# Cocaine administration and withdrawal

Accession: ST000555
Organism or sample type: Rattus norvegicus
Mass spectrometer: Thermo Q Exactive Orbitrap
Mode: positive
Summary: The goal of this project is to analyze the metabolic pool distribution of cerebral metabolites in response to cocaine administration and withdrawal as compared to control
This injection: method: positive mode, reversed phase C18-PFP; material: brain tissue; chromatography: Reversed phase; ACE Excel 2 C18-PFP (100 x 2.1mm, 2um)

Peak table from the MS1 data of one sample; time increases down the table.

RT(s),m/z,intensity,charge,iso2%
39,665.8,4.3e4,-,-
39,643.6,4.1e4,-,-
39,497.7,4.1e4,-,-
39,641.2,4.0e4,-,-
39,920.7,3.9e4,-,-
39,960.7,3.9e4,-,-
39,638.7,3.9e4,-,-
39,555.9,3.7e4,-,-
39,616.6,3.6e4,-,-
39,463.9,3.5e4,-,-
39,871.5,3.4e4,-,-
39,699.6,3.2e4,-,-
39,953.1,3.2e4,-,-
39,988.0,3.2e4,-,-
39,721.7,3.1e4,-,-
39,471.3,3.0e4,-,-
39,676.9,2.7e4,-,-
39,491.6,1.0e5,-,-
39,897.1,7.3e4,-,-
39,539.9,6.8e4,-,-
39,412.8,6.8e4,-,-
39,927.9,6.8e4,-,-
39,288.0,6.8e4,-,-
39,917.4,6.7e4,1,-
39,648.9,6.5e4,-,-
39,790.2,6.5e4,-,-
39,760.0,6.1e4,-,-
39,574.7,6.0e4,-,-
39,433.9,5.8e4,-,-
39,957.6,5.6e4,-,-
39,943.1,5.4e4,-,-
39,980.9,5.4e4,-,-
39,606.9,5.3e4,-,-
39,884.4,5.0e4,-,-
39,800.9,5.0e4,-,-
39,731.5,4.9e4,-,-
39,486.9,4.7e4,-,-
39,613.7,4.6e4,-,-
39,752.6,4.6e4,-,-
39,533.0,4.6e4,-,-
39,879.8,4.5e4,-,-
39,736.9,4.4e4,-,-
39,690.4,4.4e4,-,-
39,669.3,4.4e4,-,-
39,903.9,4.3e4,-,-
39,642.0,4.3e4,1,-
39,892.0,4.3e4,-,-
39,922.4,4.2e4,-,-
39,867.5,4.1e4,-,-
39,893.7,4.1e4,-,-
39,794.3,3.9e4,-,-
39,907.2,3.8e4,-,-
39,589.0,3.8e4,-,-
39,726.4,3.7e4,-,-
39,650.9,3.6e4,-,-
39,654.0,3.6e4,-,-
39,604.3,2.6e4,-,-
40,361.8,8.1e4,-,-
40,286.9,7.7e4,-,-
40,340.9,5.8e4,-,-
40,523.6,4.6e4,-,-
40,940.6,4.4e4,-,-
40,706.1,4.1e4,-,-
40,818.0,3.7e4,-,-
40,431.0,3.6e4,-,-
40,969.3,3.4e4,-,-
40,300.0,7.6e4,1,-
40,276.4,4.9e4,-,-
40,244.9,4.9e4,-,-
40,122.2,4.1e4,-,-
40,277.1,1.3e5,-,-
40,272.9,9.7e4,-,-
40,305.9,8.2e4,-,-
40,327.0,7.8e4,-,-
40,270.0,7.3e4,-,-
40,362.8,6.5e4,-,-
40,84.2,3.1e4,-,-
41,333.0,7.8e4,-,-
41,313.0,5.3e4,-,-
41,294.9,4.3e4,-,-
41,180.1,1.2e5,-,-
41,174.2,7.1e4,-,-
41,220.0,5.8e4,-,-
41,299.3,4.0e4,-,-
41,226.1,3.8e4,-,-
41,344.0,2.7e4,-,-
42,241.1,1.2e5,1,-
42,332.0,1.1e5,-,-
42,356.2,8.9e4,-,-
42,252.1,7.7e4,-,-
42,348.9,7.6e4,-,-
42,465.1,6.2e4,-,-
42,225.2,2.9e4,-,-
42,472.8,1.0e5,1,-
42,378.1,5.8e4,1,-
42,374.2,5.1e4,-,-
42,481.8,4.3e4,-,-
42,319.9,4.0e4,-,-
42,213.0,3.5e4,-,-
42,177.2,3.4e4,-,-
42,338.0,3.1e4,-,-
42,261.0,9.6e4,-,-
42,260.2,9.6e4,-,-
42,383.8,8.3e4,1,18
42,352.8,7.9e4,1,-
42,268.2,7.3e4,-,-
42,376.7,6.5e4,-,-
42,201.2,6.0e4,-,-
42,472.0,5.3e4,-,-
42,352.1,4.6e4,-,-
42,383.1,3.0e4,-,-
42,271.0,2.7e4,-,-
43,181.0,1.1e5,-,-
43,197.0,8.4e4,-,-
43,159.1,8.1e4,-,-
43,522.8,7.9e4,1,-
43,304.3,6.9e4,-,-
43,432.6,5.5e4,-,-
43,187.1,5.2e4,-,-
43,627.4,4.2e4,-,-
43,458.7,4.1e4,-,-
43,262.1,3.9e4,-,-
43,223.1,3.9e4,-,-
43,233.0,3.4e4,-,-
43,349.4,3.3e4,-,-
43,529.8,1.2e5,1,-
43,282.2,1.2e5,-,-
43,880.6,7.6e4,1,-
43,403.1,3.6e4,-,-
43,666.8,3.5e4,-,-
43,422.9,2.9e4,-,-
44,175.2,1.2e5,-,-
44,195.9,9.6e4,-,-
44,698.9,4.8e4,1,-
44,796.1,3.5e4,-,-
44,283.9,3.0e4,-,-
44,402.8,2.9e4,-,-
44,648.8,2.8e4,1,-
44,266.3,2.6e4,-,-
44,796.9,6.7e4,1,-
44,328.2,6.5e4,-,-
44,264.8,6.0e4,-,-
44,446.1,5.9e4,1,-
44,434.8,5.4e4,-,-
44,666.3,4.9e4,-,-
44,272.2,4.2e4,-,-
44,667.1,4.1e4,-,-
44,954.2,4.0e4,1,-
44,698.3,3.3e4,-,-
44,676.2,2.7e4,-,-
44,324.4,2.6e4,-,-
44,701.9,9.8e4,1,15
44,103.2,6.6e4,-,-
44,342.3,4.8e4,-,-
44,455.0,4.3e4,-,-
44,741.7,2.8e4,1,-
44,643.7,2.7e4,-,-
45,176.1,6.2e4,-,-
45,265.0,5.7e4,-,-
45,799.1,3.1e4,-,-
45,288.0,9.0e4,-,-
45,337.0,6.2e4,-,-
45,944.6,5.9e4,1,-
45,213.9,5.7e4,-,-
45,207.0,4.7e4,-,-
45,503.5,3.9e4,-,-
45,799.8,3.5e4,-,-
46,846.8,5.8e4,1,16
46,946.6,2.8e4,-,-
46,620.1,2.6e4,-,-
46,417.0,2.6e4,-,-
46,238.1,6.4e4,1,-
46,863.6,3.5e4,1,23
47,190.1,1.1e5,-,-
47,676.9,6.6e4,1,-
47,161.1,5.6e4,-,-
47,302.0,8.1e4,-,-
47,218.1,2.7e4,-,-
47,247.1,6.1e4,-,-
47,235.2,6.0e4,1,-
47,266.1,5.6e4,-,-
47,596.8,3.6e4,-,-
47,219.2,3.0e4,-,-
47,107.2,2.5e4,-,-
48,426.9,8.8e4,1,-
48,276.2,4.8e4,-,-
48,606.7,8.2e4,1,-
48,508.2,6.0e4,-,-
48,555.7,4.1e4,1,-
49,775.7,9.7e4,1,-
49,428.8,6.8e4,-,-
49,856.4,6.1e4,1,-
49,758.1,1.2e5,-,-
49,775.1,7.9e4,-,-
49,603.8,4.5e4,-,-
49,521.4,1.0e5,-,-
49,990.7,5.3e4,1,10
50,325.0,7.4e4,-,-
50,678.9,6.7e4,1,11
50,311.2,2.5e4,-,-
51,306.1,4.4e4,-,-
51,360.1,3.0e4,-,-
51,189.1,3.1e4,-,-
51,123.2,7.0e4,-,-
51,212.2,5.4e4,-,-
52,182.0,3.2e4,-,-
52,295.1,5.5e4,1,-
52,196.0,3.3e4,-,-
52,301.1,2.6e4,-,-
53,168.2,8.8e4,-,-
53,296.9,3.6e4,-,-
53,391.1,2.6e4,1,-
53,129.2,9.8e4,-,-
53,351.2,7.1e4,1,-
53,130.2,6.1e4,-,-
54,764.7,1.0e5,1,12
54,135.1,7.2e4,-,-
54,251.2,3.3e4,-,-
54,720.1,3.1e4,1,13
54,648.7,6.5e4,1,9
54,267.1,4.8e4,1,-
55,337.1,3.2e4,1,-
55,186.1,1.2e5,-,-
55,249.1,8.0e4,1,-
55,143.2,4.8e4,-,-
55,100.2,2.8e4,-,-
56,212.1,4.2e4,-,-
56,137.2,3.9e4,-,-
56,224.1,3.4e4,-,-
56,514.8,2.8e4,1,-
56,231.2,4.4e4,-,-
56,416.1,3.7e4,-,-
56,194.2,3.1e4,-,-
56,391.0,2.9e4,1,-
56,228.0,2.7e4,-,-
57,257.1,6.7e4,1,-
57,174.1,9.5e4,-,-
57,683.3,8.3e4,-,-
57,648.7,6.6e4,1,-
57,256.1,4.4e4,-,-
57,348.2,3.4e4,1,16
57,720.0,2.7e4,1,-
57,207.2,8.7e4,-,-
57,247.2,2.9e4,-,-
58,534.0,6.3e4,-,-
58,209.3,1.2e5,-,-
58,285.9,5.2e4,-,-
58,215.6,3.0e4,-,-
58,159.1,2.7e4,-,-
59,178.0,7.2e4,-,-
59,319.0,3.9e4,-,-
59,388.8,3.6e4,1,27
59,318.1,2.6e4,-,-
60,212.1,1.1e5,1,11
60,157.2,6.4e4,-,-
60,194.9,5.6e4,-,-
60,265.1,5.3e4,-,-
60,273.8,2.9e4,-,-
61,946.0,7.4e4,1,20
61,219.1,4.4e4,-,-
62,837.5,5.8e4,1,25
62,926.8,4.2e4,-,-
62,217.2,9.3e4,1,-
62,148.1,8.6e4,-,-
62,882.0,4.5e4,1,-
63,113.2,1.1e5,-,-
63,104.2,5.0e4,-,-
63,180.1,4.4e4,-,-
63,117.2,3.5e4,-,-
63,245.1,5.5e4,-,-
63,162.3,3.8e4,-,-
63,143.2,2.8e4,-,-
63,810.9,7.1e4,1,12
63,856.4,5.1e4,1,-
63,855.6,3.4e4,-,-
63,926.3,3.1e4,1,-
63,188.0,2.5e4,-,-
64,845.3,8.2e4,-,-
64,167.1,3.6e4,-,-
65,168.2,1.2e5,-,-
65,182.0,4.6e4,-,-
65,252.2,1.1e5,1,-
65,204.2,6.7e4,-,-
65,261.8,6.7e4,1,-
65,324.1,5.9e4,1,-
65,192.2,5.5e4,-,-
65,251.2,3.5e4,-,-
65,246.2,2.8e4,-,-
65,666.1,2.8e4,-,-
65,503.2,2.6e4,-,-
66,203.2,8.5e4,-,-
66,332.2,2.5e4,-,-
66,298.8,2.5e4,-,-
66,164.1,3.8e4,-,-
66,921.9,3.7e4,-,-
66,913.3,2.7e4,-,-
66,186.1,1.3e5,-,-
66,997.0,6.0e4,-,-
66,912.7,2.8e4,-,-
67,352.9,1.0e5,1,-
67,261.1,5.6e4,-,-
67,369.6,3.8e4,-,-
67,927.8,3.1e4,1,-
67,924.7,3.0e4,1,-
67,919.4,3.0e4,-,-
67,839.5,7.3e4,1,-
67,671.3,6.2e4,-,-
67,933.1,4.6e4,-,-
67,981.2,4.0e4,-,-
67,838.4,3.5e4,-,-
67,756.1,3.1e4,1,-
68,327.7,1.1e5,1,-
68,840.1,7.3e4,-,-
68,924.3,4.9e4,-,-
68,821.6,2.7e4,1,-
68,992.5,8.7e4,-,-
68,107.2,8.1e4,-,-
68,487.9,6.6e4,-,-
68,304.2,5.9e4,-,-
68,136.2,5.8e4,-,-
68,320.5,3.9e4,-,-
68,349.8,3.3e4,-,-
68,489.7,3.1e4,-,-
68,909.2,2.7e4,1,-
68,656.0,9.7e4,-,-
68,533.6,6.5e4,-,-
68,301.7,4.2e4,1,-
68,823.5,2.8e4,1,-
69,990.0,6.0e4,-,-
69,485.3,5.5e4,1,-
69,701.7,4.6e4,1,-
69,365.7,4.2e4,1,-
69,896.8,2.6e4,-,-
69,324.7,2.5e4,-,-
69,261.1,9.3e4,-,-
69,316.8,4.3e4,1,-
69,289.0,4.3e4,1,-
69,250.1,8.5e4,1,-
69,258.1,7.7e4,1,-
69,415.6,4.3e4,-,-
69,215.2,3.6e4,-,-
69,262.2,3.4e4,1,-
69,669.6,3.1e4,-,-
69,454.1,2.8e4,1,-
70,224.1,6.8e4,-,-
70,113.2,6.6e4,-,-
70,228.3,3.4e4,-,-
70,273.0,2.8e4,-,-
70,189.1,2.6e4,-,-
70,209.1,2.6e4,-,-
71,105.1,5.0e4,-,-
71,88.2,4.8e4,-,-
71,164.1,4.1e4,-,-
71,80.3,9.1e4,-,-
71,109.6,3.0e4,-,-
73,286.4,5.5e4,-,-
73,594.2,3.4e4,-,-
73,576.8,4.1e4,1,-
74,648.8,7.0e4,1,13
74,238.1,4.0e4,-,-
74,684.5,3.0e4,-,-
74,211.1,2.6e4,-,-
74,317.5,1.1e5,-,-
74,756.0,9.0e4,-,-
74,757.0,9.0e4,1,-
74,765.5,3.9e4,-,-
74,247.2,3.6e4,-,-
75,346.2,1.2e5,1,7
75,756.3,1.1e5,-,-
75,729.9,1.0e5,1,-
75,258.1,8.7e4,-,-
75,144.2,4.4e4,-,-
75,738.1,3.2e4,-,-
75,839.6,2.8e4,1,-
75,810.3,2.8e4,-,-
75,897.4,2.7e4,1,-
75,507.3,2.6e4,-,-
75,758.5,2.6e4,-,-
75,811.1,1.2e5,1,-
75,837.2,1.1e5,-,-
75,324.1,3.8e4,-,-
75,847.3,3.8e4,1,-
75,766.5,3.6e4,1,-
75,846.4,3.2e4,-,-
75,406.1,2.9e4,1,-
75,920.8,2.6e4,-,-
75,208.1,2.6e4,-,-
76,918.3,1.1e5,1,-
76,168.3,5.8e4,-,-
76,892.2,4.8e4,-,-
76,126.0,3.1e4,-,-
76,928.4,2.8e4,1,-
76,338.5,2.5e4,-,-
76,977.0,1.1e5,1,-
76,985.8,8.3e4,1,11
76,999.5,7.3e4,-,-
76,896.6,5.4e4,-,-
76,360.2,4.9e4,1,-
76,972.9,4.8e4,1,-
76,927.4,2.8e4,-,-
